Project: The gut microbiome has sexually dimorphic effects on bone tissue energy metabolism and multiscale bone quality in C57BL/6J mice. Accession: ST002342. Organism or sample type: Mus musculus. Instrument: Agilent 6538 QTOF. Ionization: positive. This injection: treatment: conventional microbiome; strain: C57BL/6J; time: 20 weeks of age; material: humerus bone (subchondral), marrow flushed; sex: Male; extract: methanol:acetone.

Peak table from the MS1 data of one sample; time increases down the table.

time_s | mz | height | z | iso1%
11 | 120.983 | 4.6e3 | - | -
11 | 198.125 | 2.4e3 | - | -
11 | 128.140 | 2.3e3 | - | -
11 | 269.991 | 2.0e3 | - | -
11 | 133.956 | 1.9e3 | - | -
11 | 152.115 | 1.5e3 | - | -
11 | 192.155 | 1.1e3 | - | -
13 | 134.093 | 6.0e3 | - | -
13 | 176.141 | 3.2e3 | - | -
13 | 167.152 | 3.2e3 | - | -
13 | 291.116 | 2.4e3 | - | -
13 | 276.059 | 1.2e3 | - | -
13 | 254.244 | 1.2e3 | - | -
14 | 134.016 | 4.9e3 | - | -
14 | 702.850 | 2.6e3 | - | -
14 | 122.160 | 2.4e3 | - | -
14 | 101.114 | 2.1e3 | - | -
14 | 289.125 | 2.0e3 | - | -
14 | 178.154 | 1.6e3 | - | -
14 | 268.257 | 1.6e3 | - | -
14 | 315.088 | 1.3e3 | - | -
14 | 102.232 | 1.2e3 | - | -
16 | 566.880 | 4.1e3 | - | -
16 | 161.013 | 3.9e3 | - | -
16 | 270.975 | 3.5e3 | - | -
16 | 288.150 | 2.0e3 | - | -
16 | 288.074 | 1.5e3 | - | -
16 | 102.215 | 1.4e3 | - | -
16 | 102.260 | 9.8e2 | - | -
17 | 175.030 | 4.9e3 | - | -
17 | 498.891 | 4.7e3 | - | -
17 | 231.053 | 3.3e3 | - | -
17 | 312.033 | 3.1e3 | - | -
17 | 216.918 | 2.3e3 | - | -
17 | 331.204 | 1.6e3 | - | -
17 | 205.038 | 1.4e3 | - | -
17 | 136.159 | 1.2e3 | - | -
17 | 102.267 | 9.7e2 | - | -
18 | 255.054 | 3.7e3 | - | -
18 | 164.139 | 3.4e3 | - | -
